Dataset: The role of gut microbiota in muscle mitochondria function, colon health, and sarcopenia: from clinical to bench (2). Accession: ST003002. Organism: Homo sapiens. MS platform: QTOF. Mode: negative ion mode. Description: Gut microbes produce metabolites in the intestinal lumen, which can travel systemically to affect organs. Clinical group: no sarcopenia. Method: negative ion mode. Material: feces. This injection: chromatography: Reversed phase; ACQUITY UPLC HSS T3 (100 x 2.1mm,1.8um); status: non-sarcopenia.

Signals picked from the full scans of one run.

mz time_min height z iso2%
436.282 9.02 3.4e3 1 -
146.966 9.06 1.5e3 - -
269.211 9.08 1.9e3 1 -
257.211 9.08 1.4e3 - -
293.211 9.09 4.2e3 1 -
379.245 9.24 1.8e3 1 -
382.220 9.25 2.7e3 1 -
185.118 9.25 1.8e3 - -
297.243 9.26 1.2e5 1 1
333.219 9.26 1.1e4 1 27
134.895 9.26 4.4e4 - -
137.892 9.26 1.5e3 - -
751.585 9.28 1.8e3 1 -
375.290 9.29 1.6e4 1 3
243.899 9.42 2.3e3 - -
295.227 9.53 7.6e3 1 -
199.170 9.55 1.8e3 - -
205.160 9.59 1.9e3 - -
249.186 9.63 2.0e4 1 -
537.323 9.66 4.5e3 1 8
295.227 9.69 9.9e3 1 -
411.266 9.74 7.6e3 1 27
435.310 9.74 4.2e3 1 -
475.215 9.75 6.5e4 1 5
751.586 9.75 3.7e4 1 8
375.290 9.75 2.0e4 1 3
460.267 9.75 2.2e3 1 -
473.219 9.75 1.5e3 1 -
773.567 9.75 1.5e3 1 -
135.895 9.82 1.1e4 - -
384.236 9.83 2.8e3 1 -
357.216 9.84 1.4e3 1 30
399.184 9.85 3.1e5 1 4
299.259 9.85 3.1e5 1 1
116.929 9.85 1.6e5 - -
335.235 9.85 5.4e4 1 24
99.926 9.85 3.1e4 1 2
117.929 9.85 1.2e4 - -
621.505 9.85 6.8e3 1 7
397.189 9.85 6.8e3 1 -
114.934 9.85 4.0e3 - -
216.853 9.85 3.2e3 - -
821.355 9.85 2.4e3 1 21
381.173 9.85 1.4e3 - -
599.523 9.85 1.5e3 1 -
115.921 9.86 6.3e3 - -
161.914 9.86 4.2e3 - -
134.895 9.87 1.6e5 - -
136.892 9.87 4.1e4 1 2
132.900 9.88 4.3e3 - -
373.274 9.92 5.3e3 1 -
61.989 9.93 2.8e3 - -
213.186 9.98 2.4e3 1 -
257.211 10.04 2.1e3 - -
297.243 10.09 5.2e4 1 -
333.219 10.09 3.8e3 1 35
389.245 10.39 1.6e3 1 36
301.216 10.40 1.6e3 - -
277.217 10.49 1.5e4 1 -
271.227 10.57 1.3e4 1 -
61.989 10.57 5.4e3 - -
307.203 10.57 1.4e3 - -
239.201 10.63 2.7e3 1 -
303.232 10.78 1.5e3 - -
161.914 11.01 7.3e3 - -
134.895 11.02 1.4e5 - -
136.891 11.02 3.6e4 1 2
115.921 11.02 1.1e4 - -
135.895 11.02 8.7e3 - -
132.900 11.02 3.6e3 - -
234.819 11.02 2.0e3 1 -
116.929 11.04 9.8e4 - -
379.158 11.04 6.8e4 1 3
158.939 11.04 6.1e4 - -
99.926 11.04 2.2e4 1 3
117.929 11.04 7.3e3 - -
429.193 11.04 7.2e3 1 -
216.853 11.04 5.8e3 - -
159.939 11.04 5.4e3 - -
114.949 11.04 5.1e3 - -
279.232 11.04 3.3e3 1 -
365.245 11.04 2.3e3 1 37
529.118 11.04 2.0e3 1 21
156.944 11.04 1.8e3 - -
377.162 11.04 1.7e3 - -
118.927 11.04 1.7e3 - -
258.863 11.04 1.4e3 1 -
84.939 11.04 1.4e3 - -
114.934 11.05 3.6e3 - -
341.211 11.05 2.6e3 1 -
391.260 11.05 2.2e3 1 37
455.209 11.05 1.4e3 1 -
441.136 11.06 1.7e3 - -
982.986 11.12 1.9e3 - -
465.303 11.39 1.8e3 - -
362.939 11.44 4.6e3 - -
1034.990 11.47 7.5e4 - -
132.900 11.56 1.6e3 - -
134.894 11.56 5.3e4 - -
136.891 11.56 1.4e4 1 -
255.232 11.56 1.7e3 1 -
135.895 11.67 3.8e3 - -
498.914 11.71 2.6e3 - -
114.949 11.71 2.2e3 - -
116.928 11.71 5.3e4 - -
381.173 11.71 5.2e4 1 4
158.939 11.71 2.6e4 1 3
281.248 11.71 7.9e3 1 -
117.928 11.71 4.4e3 - -
114.934 11.71 2.0e3 - -
216.853 11.71 1.9e3 1 -
379.178 11.71 1.6e3 - -
99.926 11.72 1.1e4 1 3
381.173 11.82 2.0e4 1 5
384.934 11.91 2.2e3 - -
112.986 11.91 1.2e5 1 -
1033.988 11.92 4.0e5 - -
248.960 11.96 8.7e3 1 -
1035.990 11.96 6.6e3 - -
154.973 11.96 6.4e3 - -
378.917 11.96 2.6e3 - -
393.892 12.01 1.5e3 - -
68.996 12.02 9.4e3 - -
116.929 12.07 1.0e5 - -
158.939 12.07 2.0e4 1 3
99.926 12.07 1.4e4 - -
117.929 12.07 7.8e3 - -
146.966 12.07 2.5e3 - -
114.949 12.07 2.0e3 - -
118.927 12.07 1.8e3 - -
114.934 12.08 3.2e3 - -
61.989 12.08 2.4e3 - -
100.926 12.08 1.4e3 - -
143.991 12.09 3.0e3 - -
101.002 12.09 1.3e3 - -
141.017 12.10 1.2e5 1 -
59.015 12.10 1.7e4 - -
305.022 12.10 1.5e4 - -
387.025 12.10 1.2e4 - -
223.020 12.10 7.7e3 - -
363.251 12.10 5.1e3 1 -
469.028 12.10 5.1e3 - -
194.988 12.10 2.1e3 - -
445.253 12.10 1.9e3 - -
417.321 12.11 3.4e4 1 2
281.248 12.11 1.0e4 1 -
118.919 12.12 4.2e4 - -
102.924 12.12 2.0e3 - -
381.007 12.12 1.4e3 - -
393.276 12.13 3.8e3 1 25
299.005 12.13 3.6e3 1 -
283.028 12.13 2.9e3 - -
201.025 12.14 2.8e4 1 9
359.014 12.15 1.7e4 1 13
343.036 12.15 9.6e3 1 29
456.994 12.15 2.8e3 1 9
501.025 12.15 1.9e3 1 -
157.036 12.15 1.4e3 - -
517.002 12.15 4.8e3 1 22
378.983 12.15 4.3e3 1 13
374.992 12.16 6.2e4 1 9
536.971 12.16 1.4e3 - -
217.003 12.17 1.7e5 1 1
532.980 12.17 1.6e4 1 9
173.013 12.17 7.7e3 1 -
392.964 12.17 5.8e3 1 45
690.968 12.17 4.8e3 1 -
550.952 12.17 2.9e3 1 52
614.982 12.17 2.6e3 1 20
708.941 12.17 1.3e3 - -
234.975 12.18 1.5e4 1 33
410.936 12.18 2.8e3 1 78
220.995 12.18 1.9e3 - -
237.950 12.23 1.3e3 - -
219.978 12.29 2.3e3 - -
146.966 12.30 1.5e3 - -
192.958 12.34 2.9e3 - -
219.848 12.35 3.5e3 - -
153.868 12.35 3.0e3 1 66
257.819 12.35 2.5e3 - -
255.822 12.35 2.4e3 - -
164.837 12.37 5.0e3 - -
134.894 12.37 4.1e3 - -
197.808 12.38 4.3e4 - -
195.811 12.38 3.7e4 - -
199.805 12.38 1.8e4 - -
160.842 12.38 1.7e4 1 96
201.802 12.38 3.1e3 - -
136.892 12.38 1.6e3 - -
193.816 12.38 1.3e3 - -
116.929 12.39 1.2e5 - -
99.926 12.39 1.8e4 1 4
114.934 12.39 3.6e3 - -
117.929 12.40 9.6e3 - -
209.949 12.42 3.2e3 1 16
243.899 12.42 2.5e3 - -
118.927 12.42 2.1e3 - -
225.926 12.42 1.9e3 - -
222.952 12.55 1.3e3 - -
221.851 12.58 3.0e3 - -
